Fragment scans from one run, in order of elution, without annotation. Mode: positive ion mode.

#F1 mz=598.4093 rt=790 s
MZ	norm. int.
95.0849	4.0
109.1007	3.6
124.0057	2.2
133.0856	3.3
135.1165	13.1
150.0213	5.8
250.2523	67.4
332.2244	100.0
516.4759	2.7

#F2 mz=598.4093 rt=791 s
MZ	norm. int.
250.2309	5.0
284.2706	4.2
332.2093	89.3
343.2568	6.2
349.2243	2.3
367.2754	2.5
393.2464	13.5
411.2301	20.2
417.2515	5.4
443.3086	5.7
445.3160	3.2
447.3090	2.6
461.3168	20.5
479.2822	17.1
495.3195	3.6
513.2046	39.5
514.0710	2.5
516.4879	35.3
518.4841	3.0
530.3337	2.6
535.3308	2.6
553.3752	4.7
562.4423	5.7
563.3964	5.9
570.4656	2.9
579.5944	13.2
580.5457	86.1
581.4360	100.0

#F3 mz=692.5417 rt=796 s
MZ	norm. int.
217.0954	5.8
330.2295	3.0
331.1953	2.2
438.4685	2.3
475.3661	5.2
476.4341	5.8
574.4285	11.4
575.4874	12.0
578.3772	3.4
579.4645	6.4
592.4932	37.0
593.4857	82.6
656.7988	7.3
664.5823	3.1
673.5645	11.4
674.5923	100.0
675.4719	5.4

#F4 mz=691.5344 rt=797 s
MZ	norm. int.
213.0812	2.8
217.0814	9.4
330.2462	6.8
385.3575	2.3
475.4036	9.9
493.2708	2.5
574.5087	14.1
578.4290	9.2
592.4584	100.0
633.4324	2.1
655.5952	2.8
656.2958	3.4
663.5717	4.7
672.7639	6.8
673.5903	20.7

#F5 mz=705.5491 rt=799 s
MZ	norm. int.
227.1879	3.0
245.1339	15.1
358.2725	9.4
461.3619	9.3
479.4182	2.6
564.5303	2.9
574.4895	14.6
592.4406	100.0
593.1703	2.2
669.5792	2.3
677.5243	4.0
686.7818	6.7
687.5983	21.0

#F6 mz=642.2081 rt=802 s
MZ	norm. int.
96.0113	2.6
221.0843	5.5
223.0633	13.3
237.0786	48.4
254.2500	2.3
266.9982	15.0
281.0497	23.2
285.0076	13.1
299.0616	9.3
308.2514	3.9
341.0172	18.9
355.0690	100.0
356.2279	3.6
359.0278	9.1
371.0996	5.1
374.2339	10.1
402.7154	2.8
429.0867	5.3
442.6520	2.5
544.5098	3.5
551.4314	2.5
568.0554	2.7
573.1542	3.1
619.2524	2.9
624.4621	6.0

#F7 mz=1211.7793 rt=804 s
MZ	norm. int.
536.4137	13.8
676.5829	11.7
713.4433	22.1
823.0295	4.0
823.6912	25.3
826.5300	46.3
933.5176	2.5
936.5865	74.8
937.4192	2.0
1055.8077	3.0
1082.4099	2.9
1083.6388	100.0
1084.7556	2.8
1153.9270	2.3
1175.8593	4.6
1179.8807	2.2
1193.3258	2.1
1193.9409	30.4

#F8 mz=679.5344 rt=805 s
MZ	norm. int.
227.1303	2.6
231.1557	10.6
344.2325	8.9
449.4268	8.7
467.3556	2.1
552.5753	2.2
562.4701	13.7
566.4813	5.6
580.4712	100.0
651.5497	4.3
661.5789	7.2

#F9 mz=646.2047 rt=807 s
MZ	norm. int.
222.9808	5.4
225.0660	7.0
354.9787	5.2
356.0410	4.7
357.0382	25.6
358.0811	8.4
359.0714	13.4
364.3734	6.0
371.1432	5.2
372.1948	9.3
373.1470	24.0
374.1200	12.3
375.1270	21.5
381.4710	10.1
447.1656	10.0
448.1516	7.8
449.1529	15.8
580.9172	9.1
595.1693	5.4
596.3028	15.1
597.1365	100.0
603.7026	8.8
604.6133	5.5
609.3110	4.5
610.4120	6.6
611.2534	15.2
627.5808	34.4
628.5084	46.6

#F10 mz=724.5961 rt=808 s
MZ	norm. int.
231.1254	3.6
676.6658	6.8
677.6974	4.7
679.5145	100.0
680.4024	2.3
688.6628	2.4
705.7411	7.5
706.5998	19.4
707.4221	2.8

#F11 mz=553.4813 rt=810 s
MZ	norm. int.
443.4641	9.0
461.4682	50.3
485.3507	4.3
534.8420	6.8
535.5348	100.0
536.4955	39.1

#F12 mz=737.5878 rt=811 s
MZ	norm. int.
411.4283	3.4
539.2790	2.3
624.5259	2.1
669.3932	4.7
677.6979	2.6
679.5001	24.1
683.3897	2.4
691.6251	3.7
692.5876	4.6
693.7631	2.0
700.7803	3.7
701.6221	13.2
718.5986	26.0
719.5538	100.0
720.5193	8.6

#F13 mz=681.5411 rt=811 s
MZ	norm. int.
100.1114	2.8
109.1010	2.0
185.1643	5.5
186.1687	2.4
199.1800	4.1
200.1838	2.1
213.1578	3.7
227.1752	4.9
228.1781	3.2
231.1700	7.2
232.1725	6.8
322.2130	2.2
364.3570	7.2
381.3828	20.5
403.1489	57.2
421.3778	23.0
422.3806	61.2
423.3842	64.4
449.3726	26.0
450.3762	72.6
451.3791	100.0
468.3882	4.5
469.3917	6.4
577.5265	3.8
645.6278	67.3
663.5622	3.0

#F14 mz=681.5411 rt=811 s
MZ	norm. int.
231.1946	4.4
232.1349	2.9
344.2013	2.5
345.2496	2.9
403.1662	8.3
449.3905	4.5
450.4113	12.1
451.4834	10.4
469.4979	2.3
548.5842	2.2
549.5104	7.8
550.4949	12.8
562.5604	3.9
563.5332	13.5
564.4919	20.7
566.6684	6.6
567.5725	24.2
568.4903	56.1
577.6772	2.4
579.9852	2.2
580.7651	8.7
581.6324	42.4
582.5205	100.0
583.1882	3.7
645.6625	12.1
653.5705	7.0
662.8292	10.5
663.6642	56.0

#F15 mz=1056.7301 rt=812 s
MZ	norm. int.
592.3950	5.3
625.3945	4.0
643.3764	37.5
661.3682	100.0
891.7021	4.1
1038.7604	26.5

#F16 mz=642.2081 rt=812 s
MZ	norm. int.
95.9977	3.0
105.1335	3.3
113.8758	3.1
122.8778	3.7
147.0644	4.1
209.7567	4.0
221.0824	4.6
223.0625	11.7
237.0783	41.2
266.9988	17.2
279.9349	3.3
281.0501	25.5
285.0103	9.9
291.7687	4.3
299.0592	10.9
329.7049	3.4
338.0615	3.6
341.0152	14.6
347.0126	4.0
355.0688	100.0
359.0299	6.8
407.9742	3.3

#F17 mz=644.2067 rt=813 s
MZ	norm. int.
223.0356	6.8
225.0817	2.8
355.2157	8.2
356.1241	12.5
357.1635	25.6
371.0605	20.6
372.1479	13.1
373.1001	21.6
412.4317	2.5
445.1831	9.1
446.0887	8.5
447.1213	19.7
513.3600	2.1
562.6840	2.4
564.7128	2.0
579.1430	8.4
595.0746	100.0
609.0883	26.5
616.3821	2.4
625.5117	9.4
626.4590	28.3
627.6166	2.5

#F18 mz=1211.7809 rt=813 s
MZ	norm. int.
536.3765	14.0
585.2755	2.1
676.5429	9.8
713.4492	17.4
715.3536	2.5
799.6347	2.1
823.5906	29.9
826.5545	43.6
919.9348	3.1
935.2470	3.3
936.6780	76.3
957.8613	2.4
981.9243	2.9
1055.6487	4.1
1059.7596	2.7
1070.0514	2.3
1082.2716	3.1
1083.6356	100.0
1111.8268	2.2
1122.6323	3.0
1123.7170	2.4
1153.6548	2.8
1174.2228	2.3
1175.1923	2.8
1175.9108	5.9
1179.8749	6.2
1193.3273	4.7
1193.9513	28.3

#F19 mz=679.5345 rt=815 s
MZ	norm. int.
231.1104	18.3
344.2224	13.9
449.3743	13.4
467.3304	3.6
548.4164	14.1
562.4753	9.5
566.4308	100.0
580.4080	68.7
651.5317	5.4
661.5117	4.8

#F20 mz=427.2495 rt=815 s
MZ	norm. int.
164.9849	4.1
167.0333	0.6
179.0006	19.8
180.9799	3.3
192.9795	0.8
194.9955	15.0
196.9747	1.3
197.0111	3.6
210.9904	4.4
213.0063	1.1
223.0967	0.7
229.0008	1.1
247.0631	24.4
261.0786	9.5
263.0577	12.8
265.0734	8.1
277.0735	3.0
279.0528	2.4
279.0890	5.4
281.0686	1.7
295.0840	1.2
329.1409	4.5
345.1407	1.6
345.1676	1.5
347.1515	2.6
409.3446	0.8
427.2497	100.0

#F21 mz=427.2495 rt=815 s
MZ	norm. int.
165.0025	6.7
178.9396	52.8
193.0203	3.2
194.9182	16.7
211.0005	3.0
223.0315	6.7
246.9836	78.8
261.0066	92.2
263.0174	14.7
265.1203	4.8
271.2025	3.7
277.0158	9.7
279.0184	13.0
287.1409	2.7
289.2084	2.0
329.0724	100.0
343.1361	8.0
345.0914	10.4
347.1129	10.2
371.2036	6.9
381.4102	2.6
391.3132	4.1
409.2935	35.6
411.2475	3.9
427.2494	13.6

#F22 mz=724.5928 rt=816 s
MZ	norm. int.
118.0859	2.8
132.1015	10.5
184.0732	3.5
185.1645	18.2
186.1483	9.9
199.1801	9.6
213.1592	15.0
227.1750	10.2
231.1698	100.0
336.2901	5.2
344.2553	2.2
385.2795	2.3
403.3685	2.8
413.2744	6.1
421.3781	45.3
449.3727	95.0
453.3708	2.9
466.3987	14.2
467.3828	13.3
520.4471	7.3
534.4614	3.4
548.4410	2.4
566.4494	5.1
578.5319	5.9
580.4664	2.5
651.5397	5.0
676.5622	7.5
677.5670	5.9

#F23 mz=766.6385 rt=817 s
MZ	norm. int.
231.1577	4.0
380.3684	3.0
469.3402	2.3
679.5135	76.7
680.3787	3.6
682.6808	2.2
690.6266	3.1
698.4777	2.3
703.5488	2.7
705.7505	2.1
706.6625	2.9
708.5859	21.4
712.6437	2.1
720.7482	3.6
721.5179	2.7
729.7778	2.5
730.6606	8.9
731.6580	8.6
734.6257	3.2
747.8113	18.2
748.6647	100.0
749.5801	29.2
757.3939	2.4

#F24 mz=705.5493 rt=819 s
MZ	norm. int.
164.0408	2.2
199.1261	2.6
227.1411	5.4
231.1400	10.6
245.1380	16.2
344.2277	8.6
358.2535	11.6
461.3997	11.8
475.3938	10.3
479.3768	2.7
493.3652	2.8
564.5066	3.6
574.4374	18.4
588.5190	12.7
591.5575	6.7
592.5236	100.0
606.4642	93.7
607.2097	2.6
637.4079	2.9
669.6472	4.1
677.7098	7.2
686.7510	11.5
687.6174	36.2
688.6144	2.7

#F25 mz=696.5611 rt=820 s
MZ	norm. int.
419.1588	6.0
660.5992	10.7
661.6732	2.9
677.9814	6.9
678.6246	100.0
679.5580	12.8
696.5524	12.6

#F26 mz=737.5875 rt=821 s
MZ	norm. int.
380.3900	2.3
409.3551	2.0
524.5089	2.1
538.5125	3.4
637.5604	2.0
653.4330	2.2
661.2857	2.2
669.4743	5.3
673.4662	2.1
677.5257	3.4
679.4464	22.3
683.5757	2.8
691.5992	3.4
692.5795	4.0
693.6674	2.5
700.6235	2.2
701.6678	15.1
702.6629	4.0
705.5404	2.5
709.7136	2.3
718.7775	30.1
719.6028	100.0
720.5635	9.8

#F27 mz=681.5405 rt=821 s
MZ	norm. int.
100.1114	9.9
109.1006	3.4
155.1165	4.8
185.1638	13.7
186.1679	7.4
199.1818	6.4
200.1171	3.4
200.1808	3.3
213.1587	4.5
228.1783	4.4
231.1696	14.7
232.1723	6.6
233.1763	3.4
308.1929	5.1
337.2934	4.6
364.3556	14.9
381.3826	70.4
403.1511	10.0
421.2853	3.8
421.3780	42.5
422.3802	97.5
423.3839	100.0
449.3717	22.0
450.3756	75.0
451.3784	89.0
465.3945	3.6
645.6280	74.7
663.5600	5.0

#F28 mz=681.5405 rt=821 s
MZ	norm. int.
231.1257	6.4
232.1341	5.6
344.2121	3.5
345.2718	4.2
346.2504	3.0
449.4115	2.8
450.3847	6.4
451.4216	6.4
548.5106	2.2
549.5047	8.3
550.4962	13.7
563.4919	4.0
564.5123	7.5
567.3933	47.0
568.4979	100.0
580.6443	5.0
581.6207	20.8
582.5128	49.7
645.6382	12.3
653.4697	8.1
662.5724	5.7
663.6797	58.6

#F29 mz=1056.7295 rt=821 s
MZ	norm. int.
592.4692	5.9
625.5081	2.3
629.4028	9.3
643.4025	38.7
647.4963	20.8
661.4351	100.0
873.6800	4.9
891.7792	6.2
1020.8400	3.1
1038.7366	44.5
1039.6156	3.0

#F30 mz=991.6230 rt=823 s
MZ	norm. int.
283.0758	8.0
311.0805	15.3
424.2345	15.0
479.3909	10.9
495.2504	6.5
497.3853	5.7
513.2773	91.4
642.5335	26.5
660.4069	17.2
681.4629	2.5
723.4758	2.1
789.4955	34.1
807.4697	26.1
828.5958	3.0
844.6901	4.4
862.6631	2.7
902.0525	5.1
902.7159	21.4
920.5634	100.0
921.5712	2.1
946.6213	4.5
963.6163	42.6
973.6312	42.7

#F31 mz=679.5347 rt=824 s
MZ	norm. int.
231.1038	16.7
344.2330	11.4
449.3630	11.6
467.4601	2.2
548.5066	15.4
562.4760	6.7
566.4370	100.0
580.4572	47.6
651.6442	4.3
661.5508	8.9

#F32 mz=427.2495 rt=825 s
MZ	norm. int.
164.9848	3.5
167.0333	1.8
179.0006	19.1
180.9799	3.1
194.9956	14.6
196.9746	1.2
197.0111	3.4
210.9905	4.2
213.0062	1.0
219.1014	0.7
223.0962	2.4
229.0015	1.0
247.0631	24.6
261.0786	10.1
263.0577	12.1
265.0735	7.4
277.0735	2.9
279.0531	2.5
279.0889	4.9
281.0688	1.9
295.0846	0.9
329.1410	4.4
345.1455	1.3
345.1677	1.4
347.1515	2.3
371.2208	1.2
409.3453	1.1
427.2496	100.0

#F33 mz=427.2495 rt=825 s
MZ	norm. int.
165.0197	5.8
178.9549	54.5
180.9683	3.4
194.9854	12.9
223.0115	18.7
225.0819	3.3
246.9848	81.3
261.0074	100.0
263.1056	15.7
265.0783	4.4
271.1531	3.4
276.9790	14.0
278.8966	10.9
287.1913	4.4
303.0546	5.4
305.2017	3.5
315.2518	2.9
329.0536	91.3
343.1857	16.1
345.1093	11.1
347.1857	11.9
357.2530	3.5
371.1716	22.4
381.2417	5.1
391.3233	8.4
399.3683	4.8
409.3258	64.8
411.1961	5.6

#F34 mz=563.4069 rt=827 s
MZ	norm. int.
285.3031	2.1
341.2227	8.0
371.2520	8.8
427.3431	12.9
439.2938	11.8
465.4855	2.9
493.4328	2.7
495.3522	100.0
496.0671	2.6
507.4223	2.7
527.4553	2.2
544.5616	3.4
545.4852	19.7

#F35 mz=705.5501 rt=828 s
MZ	norm. int.
213.1418	2.6
231.1390	14.3
344.3633	9.0
475.4026	13.5
493.4525	2.7
574.4711	16.0
588.6219	6.9
591.8893	9.5
592.5211	100.0
606.4774	42.7
677.6312	4.9
687.6344	9.4

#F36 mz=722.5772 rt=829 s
MZ	norm. int.
409.4086	3.6
582.3502	3.4
620.5187	6.7
638.5364	2.5
653.5167	3.5
654.4367	10.1
659.7313	2.5
664.5551	4.6
666.4865	4.0
676.7285	3.1
678.6927	2.2
686.5515	11.6
687.6622	5.7
690.5265	2.4
694.6223	2.3
703.7417	20.8
704.6470	100.0
705.5613	28.8

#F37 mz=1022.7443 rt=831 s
MZ	norm. int.
173.1278	31.0
197.1280	13.3
201.1237	37.7
231.1698	14.7
296.1954	52.2
310.2096	15.2
314.2070	32.1
368.3501	32.8
379.2330	22.0
383.2291	12.9
396.3458	33.5
397.2442	21.8
409.2852	12.5
415.2557	16.5
427.2890	17.7
465.3673	100.0
478.3022	23.0
483.3775	17.5
496.3127	23.9
514.3289	13.9
532.4454	17.3
550.4575	76.9
563.3927	12.8
578.4511	41.1
581.4002	18.1
591.3864	40.4
609.3955	86.7
627.4091	25.5

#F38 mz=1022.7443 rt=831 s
MZ	norm. int.
558.4004	4.5
609.4510	33.0
627.4158	100.0
645.5436	3.2
873.6082	3.1
891.7662	6.3
986.8759	2.0
1004.7444	28.3

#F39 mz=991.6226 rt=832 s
MZ	norm. int.
283.1131	8.8
311.0984	13.3
424.2456	15.1
479.3912	11.2
495.4164	5.3
497.4045	7.0
513.2722	89.7
582.3865	4.8
642.4683	29.4
659.5789	2.1
660.4627	17.4
681.6015	3.5
788.9434	6.6
789.5594	30.1
807.4877	27.2
828.7127	3.3
844.6336	4.7
862.7287	2.2
874.6414	2.4
902.5644	26.3
920.5974	100.0
921.5341	2.5
946.7686	3.1
955.7535	3.3
963.7018	49.7
972.9323	4.5
973.7194	50.0
974.6661	4.8

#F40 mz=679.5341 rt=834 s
MZ	norm. int.
213.1213	3.8
231.1069	18.0
344.2187	14.4
449.3634	14.6
548.4349	22.2
562.6554	2.4
565.8665	12.4
566.5053	100.0
580.5156	22.8
619.5873	2.4
643.5782	4.1
651.5751	3.9
660.7827	7.3
661.5992	30.0
662.4542	4.7
679.5433	12.3

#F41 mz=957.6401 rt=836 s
MZ	norm. int.
249.1287	5.0
277.0551	8.2
390.2049	10.1
461.2659	4.1
479.2767	73.7
497.3809	4.6
642.4429	19.3
660.3850	15.7
681.5115	2.7
755.4847	28.5
773.5445	25.0
828.6320	2.4
844.5101	5.7
868.5558	25.1
886.5713	100.0
912.6237	2.3
929.6565	36.1
939.6862	35.1

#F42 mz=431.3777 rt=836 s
MZ	norm. int.
175.1617	2.3
176.0799	3.1
177.0756	2.1
254.2195	2.2
255.1356	2.4
272.1843	2.4
273.2327	2.4
296.1955	2.3
297.1847	2.2
315.2346	2.5
333.2470	2.1
371.3963	2.0
385.4536	4.4
393.3468	3.4
394.4272	2.0
395.3365	49.0
411.3373	3.2
412.3661	4.4
413.3580	100.0

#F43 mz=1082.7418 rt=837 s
MZ	norm. int.
592.4023	5.8
625.3527	3.7
629.4157	6.6
643.4352	34.4
647.4455	8.7
661.4194	100.0
899.7041	2.4
917.7907	4.7
1024.1007	4.0
1024.7734	18.5
1046.8219	3.1
1064.7969	39.7
1065.7809	2.1

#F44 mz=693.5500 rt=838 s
MZ	norm. int.
227.1534	2.7
245.1925	11.9
358.2791	8.1
449.4327	7.7
467.4002	2.4
552.6588	2.1
562.5037	13.9
580.4575	100.0
581.1149	2.5
665.5739	4.2
675.5996	3.9

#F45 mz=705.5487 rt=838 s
MZ	norm. int.
213.0686	2.3
231.1148	10.7
344.2647	8.8
475.3945	11.3
493.4702	2.4
564.5662	2.1
574.4758	15.0
588.4901	4.2
592.4362	100.0
606.4319	27.1
669.5688	2.8
677.5952	4.1
686.5923	5.1
687.5500	29.4
688.4566	2.2

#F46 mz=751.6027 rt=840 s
MZ	norm. int.
427.4374	3.0
439.4044	3.7
457.4608	2.2
474.4943	17.2
475.4382	6.5
495.4500	4.1
512.4141	9.1
513.4618	4.4
514.4797	2.2
547.3303	3.0
625.4953	3.0
665.6316	2.2
683.3432	4.8
691.5940	4.7
693.0043	11.6
693.6671	73.0
695.2356	2.5
697.7072	3.3
705.6414	7.4
706.5776	21.9
707.6788	4.0
714.8077	3.1
715.5975	10.6
719.5519	4.5
723.6307	2.8
732.7476	19.5
733.6368	100.0
734.6681	9.4

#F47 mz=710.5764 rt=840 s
MZ	norm. int.
516.5178	10.8
530.6068	6.3
534.5745	2.8
548.5868	3.9
578.6554	3.5
674.6717	7.7
675.5809	2.8
678.7347	2.2
691.9722	8.6
692.6331	100.0
693.6050	12.6

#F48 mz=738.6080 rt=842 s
MZ	norm. int.
132.1015	16.5
184.0728	4.7
199.1800	36.7
200.1638	16.0
227.1749	21.8
245.1853	96.0
296.1966	2.2
313.2477	2.1
314.2053	2.7
336.2887	6.6
399.2949	3.0
403.3671	4.3
421.3778	68.4
427.2902	6.2
449.3725	100.0
466.3990	14.9
467.3831	14.7
534.4614	17.6
552.4720	2.4
562.4554	2.4
580.4686	5.0
665.5573	3.3

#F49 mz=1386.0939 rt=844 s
MZ	norm. int.
358.2953	4.5
421.4230	4.5
449.3421	9.7
534.6157	2.5
580.4385	20.0
665.5553	6.5
693.5157	100.0
694.2904	3.9
818.3923	2.6
839.6222	2.3
897.8589	2.8
1198.8215	2.7
1317.9009	4.1
1349.9409	2.3
1367.3867	8.2
1368.0485	16.3
1369.0741	4.6

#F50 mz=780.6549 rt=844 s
MZ	norm. int.
245.1476	4.6
409.3310	5.4
410.3707	2.2
521.5762	4.8
580.5801	2.1
654.5155	2.1
693.5643	73.3
694.3831	2.1
720.6744	2.2
722.6092	5.9
734.7618	2.1
744.5802	6.7
748.7297	3.2
762.6544	100.0
763.5771	7.2

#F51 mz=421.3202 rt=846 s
MZ	norm. int.
127.0636	14.4
128.0752	8.1
129.1078	2.6
155.0245	16.3
157.0925	3.3
217.1284	2.1
275.1926	9.5
276.1187	14.6
277.0612	18.3
292.2362	5.2
293.2733	2.2
294.1524	5.8
295.1045	8.7
324.3014	12.3
365.3236	4.2
375.3604	8.1
385.2933	11.0
393.3345	23.7
403.3705	100.0
404.3643	3.2

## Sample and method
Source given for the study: soil microbial community
Instrument: LTQ Orbitrap Velos Pro
Run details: time: 90 min after wet-up; method: LC-MS/MS positive mode, reversed-phase lipidomics; treatment: rewetting with water to 19% gravimetric water; material: arid grassland soil
Dataset: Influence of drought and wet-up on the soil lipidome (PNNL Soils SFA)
